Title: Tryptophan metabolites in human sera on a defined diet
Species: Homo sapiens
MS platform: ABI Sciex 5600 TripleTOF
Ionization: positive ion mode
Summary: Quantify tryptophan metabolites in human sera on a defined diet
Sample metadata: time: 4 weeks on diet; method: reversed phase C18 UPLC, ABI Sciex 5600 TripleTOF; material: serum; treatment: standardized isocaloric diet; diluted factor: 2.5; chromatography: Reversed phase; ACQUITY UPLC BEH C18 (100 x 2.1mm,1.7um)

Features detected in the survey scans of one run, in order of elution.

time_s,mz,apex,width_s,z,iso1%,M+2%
890,187.168,3.1e2,9,-,-,-
890,189.182,2.6e2,18,-,-,-
890,347.296,1.9e2,18,-,-,-
890,485.385,1.2e2,14,-,-,-
892,494.417,6.2e2,23,1,45,-
892,149.110,3.3e2,14,-,-,-
892,313.176,2.4e2,23,-,-,-
892,441.293,1.7e2,32,-,-,-
892,339.304,1.6e2,41,-,-,-
892,300.176,1.3e2,23,-,-,-
895,133.113,6.7e2,14,-,-,-
895,137.144,4.4e2,12,-,-,-
895,151.162,3.4e2,14,-,-,-
895,99.088,3.0e2,14,-,-,-
895,105.078,2.5e2,14,-,-,-
895,81.024,1.9e2,16,-,-,-
897,485.365,3.5e2,16,-,-,-
897,327.287,2.9e2,7,-,-,-
897,387.302,2.7e2,21,-,-,-
897,487.355,2.0e2,46,-,-,-
897,498.390,2.0e2,21,-,-,-
897,459.307,1.7e2,25,-,-,-
897,257.202,1.5e2,14,-,-,-
897,435.355,1.3e2,39,-,-,-
897,301.248,1.2e2,16,-,-,-
899,147.129,7.5e2,9,-,-,-
899,117.079,7.5e2,7,-,-,-
899,368.261,7.3e2,14,-,-,-
899,77.043,6.6e2,12,-,-,-
899,114.100,6.0e2,14,-,-,-
899,296.290,5.4e2,9,-,-,-
899,97.108,4.6e2,12,-,-,-
899,85.071,4.4e2,12,-,-,-
899,83.091,3.4e2,9,-,-,-
899,128.118,3.1e2,18,-,-,-
899,277.245,2.2e2,23,-,-,-
899,351.175,2.2e2,18,-,-,-
899,83.055,1.7e2,21,-,-,-
899,123.092,1.5e2,41,-,-,-
902,420.287,2.5e2,23,-,-,-
902,445.419,1.5e2,28,-,-,-
902,459.386,1.5e2,18,-,-,-
902,490.919,1.3e2,12,-,-,-
902,474.356,1.3e2,16,-,-,-
902,481.402,1.2e2,23,-,-,-
902,282.311,1.1e2,18,-,-,-
904,411.312,7.6e2,62,-,-,-
904,471.378,4.2e2,11,2,39,-
904,479.894,3.1e2,23,2,80,-
904,470.688,1.9e2,23,-,-,-
904,485.696,1.8e2,16,-,-,-
904,419.797,1.6e2,23,-,-,-
904,350.311,1.5e2,16,-,-,-
904,420.799,1.2e2,32,-,-,-
904,315.207,1.2e2,14,-,-,-
904,363.205,1.1e2,21,-,-,-
904,143.972,1.1e2,39,-,-,-
904,483.707,1.0e2,14,3,120,-
904,291.260,8.9e1,18,-,-,-
904,235.194,8.2e1,9,-,-,-
906,483.382,6.9e2,11,1,27,-
906,178.138,6.2e2,14,-,-,-
906,139.124,4.3e2,14,-,-,-
906,121.111,4.2e2,34,-,-,-
906,151.126,3.7e2,9,-,-,-
906,341.343,3.2e2,9,-,-,-
906,452.365,2.6e2,14,-,-,-
906,383.362,2.3e2,18,-,-,-
906,494.345,1.7e2,14,-,-,-
906,349.330,1.5e2,67,-,-,-
906,469.033,1.1e2,9,-,-,-
906,327.257,9.4e1,14,-,-,-
906,393.254,8.2e1,14,-,-,-
906,386.307,7.3e1,16,-,-,-
909,460.354,5.5e2,9,2,37,-
909,158.131,2.9e2,14,-,-,-
909,141.103,2.6e2,18,-,-,-
909,451.358,2.6e2,14,-,-,-
909,449.366,1.9e2,11,2,60,-
909,491.355,1.9e2,18,-,-,-
909,457.879,1.8e2,16,-,-,-
909,236.190,1.6e2,30,-,-,-
909,385.304,1.4e2,21,-,-,-
909,424.322,1.0e2,25,-,-,-
909,456.009,9.6e1,16,-,-,-
909,255.259,7.5e1,25,-,-,-
911,496.402,2.4e2,23,-,-,-
911,459.302,1.9e2,32,-,-,-
911,433.341,1.3e2,16,-,-,-
913,91.061,7.6e2,12,-,-,-
913,93.076,6.1e2,12,-,-,-
913,95.092,5.4e2,12,-,-,-
915,278.276,7.2e2,7,-,-,-
915,150.102,5.0e2,14,-,-,-
915,285.292,2.9e2,28,-,-,-
915,419.365,2.2e2,21,-,-,-
915,486.457,1.6e2,9,-,-,-
915,257.276,5.5e1,18,-,-,-
918,321.277,5.7e2,14,-,-,-
918,227.224,4.5e2,7,-,-,-
